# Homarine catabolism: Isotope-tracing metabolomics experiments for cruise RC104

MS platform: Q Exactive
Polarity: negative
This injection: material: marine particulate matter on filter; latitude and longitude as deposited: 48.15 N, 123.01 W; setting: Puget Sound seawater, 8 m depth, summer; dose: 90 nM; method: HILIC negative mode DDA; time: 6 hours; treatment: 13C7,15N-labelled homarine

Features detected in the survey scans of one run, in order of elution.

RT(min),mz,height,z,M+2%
23.68,158.955,1.7e4,-,-
23.71,119.048,3.5e4,-,-
23.71,210.078,2.8e4,-,-
23.71,186.051,2.8e4,-,-
23.71,143.070,2.3e4,-,-
23.73,61.036,6.4e4,-,-
23.73,181.061,3.1e4,-,-
23.73,123.066,3.1e4,-,-
23.73,346.877,2.9e4,-,-
23.73,115.003,2.5e4,-,-
23.73,192.088,2.4e4,-,-
23.73,134.054,2.2e4,-,-
23.73,134.045,1.9e4,-,-
23.75,214.073,5.8e4,-,-
23.75,204.077,4.4e4,-,-
23.75,151.033,2.9e4,-,-
23.75,132.030,2.9e4,-,-
23.75,153.077,2.5e4,-,-
23.76,117.029,4.1e4,-,-
23.76,121.059,3.7e4,-,-
23.76,235.904,3.2e4,-,-
23.76,113.023,2.8e4,-,-
23.76,83.993,2.4e4,-,-
23.78,247.912,5.1e4,-,-
23.78,61.017,4.5e4,-,-
23.78,231.088,4.2e4,-,-
23.78,240.089,3.1e4,-,-
23.78,412.849,2.6e4,-,-
23.80,149.082,4.0e4,-,-
23.80,75.019,3.2e4,-,-
23.81,147.055,6.0e4,-,-
23.81,152.082,5.4e4,-,-
23.81,164.057,5.2e4,-,-
23.81,61.998,4.5e4,-,-
23.81,229.073,4.4e4,-,-
23.81,288.887,4.1e4,-,-
23.81,250.094,4.1e4,-,-
23.81,158.071,4.0e4,-,-
23.81,353.876,3.5e4,-,-
23.81,121.014,3.5e4,-,-
23.83,122.024,8.8e4,-,-
23.83,106.016,8.1e4,-,-
23.83,84.044,5.2e4,-,-
23.83,147.019,4.7e4,-,-
23.83,185.083,4.4e4,-,-
23.83,230.104,3.9e4,-,-
23.83,163.070,3.8e4,-,-
23.83,94.012,3.6e4,-,-
23.83,237.063,3.5e4,-,-
23.83,124.027,3.4e4,-,-
23.83,243.100,3.2e4,-,-
23.83,145.024,3.2e4,-,-
23.83,158.955,3.1e4,-,-
23.83,418.866,2.7e4,-,-
23.85,125.054,3.6e4,-,-
23.85,211.062,2.9e4,-,-
23.87,61.115,3.9e4,-,-
23.87,101.982,3.6e4,-,-
23.87,119.043,2.5e4,-,-
23.89,311.891,7.1e4,-,-
23.89,99.007,5.1e4,-,-
23.89,109.022,5.1e4,-,-
23.89,122.071,4.6e4,-,-
23.89,262.095,3.4e4,-,-
23.91,236.079,3.9e4,-,-
23.91,139.025,2.7e4,-,-
23.93,108.008,4.7e4,-,-
23.93,192.052,4.1e4,-,-
23.93,201.041,4.0e4,-,-
23.94,192.041,8.0e4,-,-
23.94,176.082,5.8e4,-,-
23.94,112.984,5.3e4,-,-
23.94,131.045,4.8e4,-,-
23.94,82.048,4.6e4,-,-
23.94,234.099,4.5e4,-,-
23.94,224.067,4.3e4,-,-
23.94,160.964,4.2e4,-,-
23.94,152.034,3.8e4,-,-
23.94,162.041,3.5e4,-,-
23.94,192.088,3.5e4,-,-
23.94,124.998,3.5e4,-,-
23.94,239.078,3.1e4,-,-
23.94,135.043,2.6e4,-,-
23.96,146.046,4.4e4,-,-
23.96,94.012,4.0e4,-,-
23.96,165.049,3.7e4,-,-
23.96,211.083,3.1e4,-,-
23.96,196.036,3.1e4,-,-
23.96,202.062,2.6e4,-,-
23.98,61.017,8.8e4,-,-
23.98,61.026,2.9e4,-,-
23.98,278.089,2.7e4,-,-
23.99,76.969,4.6e4,-,-
23.99,184.036,3.8e4,-,-
23.99,251.078,3.5e4,-,-
23.99,162.049,2.9e4,-,-
24.01,141.049,4.0e4,-,-
24.03,106.048,5.9e4,-,-
24.03,184.062,5.9e4,-,-
24.03,126.055,5.3e4,-,-
24.04,219.088,6.4e4,-,-
24.04,210.052,5.8e4,-,-
24.04,208.072,5.6e4,-,-
24.04,178.073,5.5e4,-,-
24.04,246.099,5.2e4,-,-
24.04,139.033,3.2e4,-,-
24.06,61.036,7.8e4,-,-
24.06,108.038,7.2e4,-,-
24.06,235.083,6.4e4,-,-
24.06,198.078,5.9e4,-,-
24.08,197.067,4.8e4,-,-
24.08,124.059,4.1e4,-,-
24.08,129.091,3.9e4,-,-
24.10,244.084,8.1e4,-,-
24.10,203.093,6.3e4,-,-
24.12,162.078,6.8e4,-,-
24.13,142.040,1.1e5,-,-
24.13,117.045,8.4e4,-,-
24.13,95.060,8.2e4,-,-
24.13,219.052,8.1e4,-,-
24.13,107.037,6.6e4,-,-
24.13,119.060,6.3e4,-,-
24.13,165.066,5.6e4,-,-
24.13,110.036,5.3e4,-,-
24.13,196.036,5.2e4,-,-
24.13,181.061,4.4e4,-,-
24.13,228.070,4.3e4,-,-
24.14,232.084,1.0e5,-,-
24.14,157.122,7.3e4,-,-
24.14,215.057,7.0e4,-,-
24.14,183.040,6.6e4,-,-
24.14,248.079,6.1e4,-,-
24.14,195.088,5.8e4,-,-
24.14,100.022,5.5e4,-,-
24.14,142.014,4.9e4,-,-
24.14,124.998,4.7e4,-,-
24.16,216.089,1.0e5,-,-
24.16,165.049,9.6e4,-,-
24.16,82.016,8.7e4,-,-
24.16,114.038,8.0e4,-,-
24.16,151.014,7.7e4,-,-
24.16,157.025,7.2e4,-,-
24.16,115.029,7.0e4,-,-
24.16,229.073,6.1e4,-,-
24.16,131.045,5.9e4,-,-
24.16,61.002,5.4e4,-,-
24.16,118.013,5.2e4,-,-
24.16,175.025,5.1e4,-,-
24.16,164.065,5.0e4,-,-
24.17,206.068,9.6e4,-,-
24.17,192.077,9.3e4,-,-
24.17,199.062,8.9e4,-,-
24.17,146.054,8.2e4,-,-
24.17,143.035,7.9e4,-,-
24.17,223.083,7.3e4,-,-
24.17,288.887,6.8e4,-,-
24.19,169.025,7.4e4,-,-
24.19,104.034,5.8e4,-,-
24.19,94.012,5.2e4,-,-
24.19,233.068,5.1e4,-,-
24.20,186.051,5.6e4,-,-
24.22,352.894,1.1e5,-,-
24.22,286.922,1.0e5,-,-
24.22,188.046,8.4e4,-,-
24.22,174.030,7.9e4,-,-
24.22,162.041,6.2e4,-,-
24.22,114.055,6.2e4,-,-
24.22,191.093,6.1e4,-,-
24.23,151.025,8.8e4,-,-
24.23,134.984,8.2e4,-,-
24.23,133.059,7.7e4,-,-
24.23,246.898,5.6e4,-,-
24.23,84.044,5.4e4,-,-
24.25,220.084,1.1e5,-,-
24.25,269.958,8.6e4,-,-
24.25,112.027,8.5e4,-,-
24.27,138.019,1.1e5,-,-
24.27,208.072,1.0e5,-,-
24.27,200.057,8.6e4,-,-
24.27,106.048,6.7e4,-,-
24.27,176.065,5.2e4,-,-
24.28,462.849,1.1e5,-,-
24.28,143.035,9.6e4,-,-
24.28,126.066,8.7e4,-,-
24.28,92.049,8.4e4,-,-
24.28,107.011,7.6e4,-,-
24.28,95.979,7.5e4,-,-
24.28,75.019,6.9e4,-,-
24.28,442.853,6.5e4,-,-
24.28,87.027,6.5e4,-,-
24.30,143.107,8.7e4,-,-
24.31,826.730,1.0e5,-,-
24.31,98.043,8.8e4,-,-
24.31,198.078,7.0e4,-,-
24.31,122.071,6.2e4,-,-
24.34,106.016,1.0e5,-,-
24.34,178.025,7.9e4,-,-
24.34,84.021,7.7e4,-,-
24.34,124.003,7.4e4,-,-
24.34,332.901,6.9e4,-,-
24.34,125.980,5.1e4,-,-
24.36,164.977,1.1e5,-,-
24.36,172.051,1.0e5,-,-
24.36,141.000,7.9e4,-,-
24.36,128.009,7.5e4,-,-
24.37,173.082,8.4e4,-,-
24.37,261.918,7.7e4,-,-
24.37,179.045,7.5e4,-,-
24.38,119.035,1.1e5,-,-
24.38,223.083,8.6e4,-,-
24.38,218.068,8.1e4,-,-
24.40,160.062,1.1e5,-,-
24.40,80.024,1.1e5,-,-
24.40,233.068,1.1e5,-,-
24.40,151.014,1.0e5,-,-
24.40,144.019,1.0e5,-,-
24.40,83.032,8.7e4,-,-
24.40,322.393,8.7e4,-,-
24.40,151.025,8.4e4,-,-
24.40,93.028,8.2e4,-,-
24.42,169.025,1.1e5,-,-
24.42,238.913,1.0e5,-,-
24.42,235.084,8.2e4,-,-
24.43,96.044,1.1e5,-,-
24.43,115.039,1.1e5,-,-
24.43,500.815,8.8e4,-,-
24.43,163.497,7.2e4,-,-
24.45,94.913,1.1e5,-,-
24.46,164.082,1.0e5,-,-
24.46,633.295,9.8e4,-,-
24.46,175.025,8.0e4,-,-
24.46,93.020,7.4e4,-,-
24.48,153.041,1.1e5,-,-
24.48,104.034,8.2e4,-,-
24.48,164.057,7.7e4,-,-
24.49,121.028,1.0e5,-,-
24.49,503.824,9.6e4,-,-
24.49,184.072,9.4e4,-,-
24.49,416.899,7.6e4,-,-
24.49,118.013,6.5e4,-,-
24.50,143.035,8.6e4,-,-
24.50,286.922,8.3e4,-,-
24.50,162.998,8.0e4,-,-
24.50,215.009,7.8e4,-,-
24.52,274.926,1.0e5,-,-
24.54,188.046,8.3e4,-,-
24.54,82.974,6.9e4,-,-
24.56,132.029,9.3e4,-,-
24.56,124.982,9.1e4,-,-
24.56,61.998,9.1e4,-,-
24.56,126.066,8.8e4,-,-
24.58,311.906,1.0e5,-,-
24.58,162.921,9.3e4,-,-
24.59,107.011,1.1e5,-,-
24.59,574.820,1.0e5,-,-
24.59,100.978,9.8e4,-,-
24.61,201.078,1.0e5,-,-
24.61,151.957,1.0e5,-,-
24.61,568.814,9.9e4,-,-
24.62,157.025,1.0e5,-,-
24.62,183.040,9.3e4,-,-
24.62,309.951,6.9e4,-,-
24.65,129.975,1.1e5,-,-
24.65,125.071,9.3e4,-,-
24.65,208.072,8.4e4,-,-
24.66,838.058,1.1e5,-,-
24.66,157.061,8.9e4,-,-
24.68,348.894,1.1e5,-,-
24.68,686.777,1.1e5,-,-
24.68,125.980,9.1e4,-,-
24.69,207.088,1.1e5,-,-
24.69,90.990,9.1e4,-,-
24.69,489.854,9.0e4,-,-
24.70,144.019,1.1e5,-,-
24.70,97.011,1.0e5,-,-
24.72,147.055,9.3e4,-,-
24.72,107.037,8.0e4,-,-
24.75,813.735,9.4e4,-,-
24.76,508.848,1.0e5,-,-
24.76,305.920,9.6e4,-,-
24.76,119.035,9.2e4,-,-
24.76,96.911,8.9e4,-,-
24.76,271.914,8.5e4,-,-
24.76,383.889,8.5e4,-,-
24.76,548.829,8.3e4,-,-
24.77,231.943,9.4e4,-,-
24.77,162.998,8.4e4,-,-
24.80,322.394,1.0e5,-,-
24.80,233.068,8.5e4,-,-
24.82,416.899,8.1e4,-,-
24.85,230.068,7.7e4,-,-
24.85,130.050,7.3e4,-,-
24.87,160.062,9.5e4,-,-
24.87,185.046,6.4e4,-,-
